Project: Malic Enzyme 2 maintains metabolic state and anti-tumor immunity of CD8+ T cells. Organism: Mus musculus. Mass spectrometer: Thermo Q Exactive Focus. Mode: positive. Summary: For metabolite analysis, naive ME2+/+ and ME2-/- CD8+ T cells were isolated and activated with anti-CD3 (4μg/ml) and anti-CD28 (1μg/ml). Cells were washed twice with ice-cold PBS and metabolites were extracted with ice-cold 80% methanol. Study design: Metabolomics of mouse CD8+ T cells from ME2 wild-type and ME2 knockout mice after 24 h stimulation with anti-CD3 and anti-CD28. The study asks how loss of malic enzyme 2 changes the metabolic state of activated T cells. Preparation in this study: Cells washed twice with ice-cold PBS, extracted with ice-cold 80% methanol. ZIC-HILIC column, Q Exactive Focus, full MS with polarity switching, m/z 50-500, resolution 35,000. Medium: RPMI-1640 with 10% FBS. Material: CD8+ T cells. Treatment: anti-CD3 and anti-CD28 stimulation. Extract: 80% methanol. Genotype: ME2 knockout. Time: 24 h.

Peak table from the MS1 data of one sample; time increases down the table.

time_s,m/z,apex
667,179.035,8.7e5
667,244.932,1.9e5
667,256.965,1.6e5
667,444.380,3.1e5
667,162.929,1.4e5
667,162.009,1.3e5
669,98.975,2.3e6
669,204.940,2.3e5
669,202.921,1.7e5
669,282.013,1.4e5
670,74.096,8.6e5
670,220.971,6.1e5
671,148.004,1.1e6
671,368.946,1.4e5
671,502.974,1.4e5
672,179.994,1.3e5
673,74.096,7.9e5
673,147.169,1.4e5
674,182.081,6.8e5
674,138.968,3.6e5
674,140.006,1.4e5
676,445.375,3.0e5
677,104.107,1.7e6
677,389.312,1.8e5
677,139.999,1.3e5
677,362.929,1.3e5
677,134.996,1.2e5
677,183.024,1.1e5
677,125.107,8.6e5
677,375.898,1.2e5
678,142.134,8.6e5
678,105.110,6.5e5
678,286.943,2.1e5
679,309.926,1.7e5
680,193.118,7.9e5
680,128.018,7.8e5
680,141.005,6.7e5
680,104.121,1.7e5
681,169.986,2.5e6
681,171.149,7.8e5
682,416.930,1.8e5
682,160.045,1.6e5
683,158.996,4.0e5
683,241.050,2.5e5
683,181.982,1.3e5
684,182.081,9.2e5
684,167.048,3.9e5
685,128.018,9.8e5
685,143.995,3.8e5
685,203.961,2.6e5
685,269.933,2.1e5
685,144.032,1.9e5
685,229.994,1.3e5
685,104.100,1.3e5
685,141.998,1.3e5
686,318.113,5.4e5
686,162.005,1.9e5
686,351.936,1.5e5
686,255.980,1.3e5
686,395.943,1.3e5
686,154.977,1.2e5
687,182.081,9.5e5
687,204.995,9.2e5
687,497.955,1.5e5
687,456.922,1.4e5
687,340.095,1.3e5
688,158.165,1.4e6
688,185.960,4.2e5
688,165.054,3.4e5
688,285.964,2.7e5
688,196.918,2.5e5
688,330.010,2.2e5
688,136.076,1.6e5
688,207.028,1.2e5
688,288.984,1.2e5
688,294.988,1.2e5
688,435.980,3.3e5
688,140.004,2.3e5
689,245.972,6.0e5
689,310.965,5.1e5
689,126.019,1.9e5
690,177.007,4.4e5
690,457.962,4.0e5
690,218.113,2.8e5
690,237.944,2.6e5
690,306.994,1.5e5
691,204.995,8.6e5
691,223.006,5.0e5
691,350.958,2.4e5
691,189.018,1.3e5
691,278.921,1.2e5
692,186.995,1.4e6
692,104.105,9.1e5
692,246.022,5.9e5
692,104.093,4.8e5
692,327.975,4.0e5
692,117.139,3.7e5
692,104.122,3.5e5
692,251.989,3.4e5
692,185.021,2.3e5
692,163.978,1.7e5
692,202.056,1.6e5
692,392.968,1.6e5
692,104.113,1.4e5
692,206.027,1.3e5
692,522.894,1.2e5
692,104.114,1.2e5
693,222.055,2.6e5
693,563.926,1.4e5
693,231.074,1.3e5
694,275.950,2.0e5
695,142.035,9.6e5
695,122.081,9.5e5
695,171.149,8.8e5
695,344.032,3.9e5
695,846.293,1.5e5
695,335.106,1.2e5
696,142.134,8.7e5
696,104.121,4.3e5
696,413.998,2.5e5
696,104.111,2.1e5
696,582.977,1.5e5
696,366.014,1.1e5
697,125.107,8.5e5
697,209.978,4.3e5
697,491.029,2.6e5
697,469.047,2.0e5
697,323.133,1.6e5
697,174.014,1.3e5
698,108.011,4.0e5
698,332.956,3.4e5
698,273.018,1.3e5
698,295.000,4.1e5
698,588.994,2.9e5
698,171.076,2.5e5
698,604.958,2.2e5
698,545.030,2.0e5
698,751.955,1.7e5
698,729.973,1.3e5
698,127.019,1.2e5
699,194.122,2.1e6
699,316.982,1.6e6
699,117.102,1.3e6
699,463.979,1.1e6
699,251.037,8.2e5
699,420.015,7.4e5
699,441.997,7.1e5
699,398.033,5.2e5
699,610.976,4.7e5
699,356.975,4.2e5
699,143.049,2.8e5
699,127.021,2.8e5
699,523.048,2.6e5
699,422.947,2.1e5
699,171.982,1.7e5
699,548.957,1.5e5
700,200.023,7.9e5
700,134.081,6.5e5
700,401.960,2.1e5
700,567.012,2.1e5
700,757.973,1.8e5
700,175.108,1.6e5
700,281.048,1.5e5
700,503.972,1.5e5
700,626.950,1.2e5
701,262.165,6.7e5
701,193.124,2.1e5
701,479.953,2.0e5
702,141.066,7.7e5
702,475.064,1.3e5
702,374.941,1.3e5
703,216.104,3.7e5
703,239.106,1.2e5
704,350.049,3.8e5
704,86.060,3.0e5
705,117.102,2.4e6
705,158.165,2.1e6
705,162.050,2.6e5
705,139.098,1.3e5
706,254.963,2.0e5
706,233.063,1.5e5
707,251.124,6.5e5
707,315.943,2.0e5
708,88.076,8.9e5
708,74.096,7.2e5
708,141.113,7.0e5
708,198.025,6.8e5
708,147.113,1.4e5
708,294.956,1.3e5
709,204.115,4.4e5
709,205.120,2.1e5
709,229.155,2.1e6
709,289.049,5.9e5
709,217.104,1.7e5
709,199.169,1.2e5
710,204.116,6.1e5
710,329.041,1.9e5
710,772.274,1.2e5
710,351.023,1.2e5
711,158.012,2.3e6
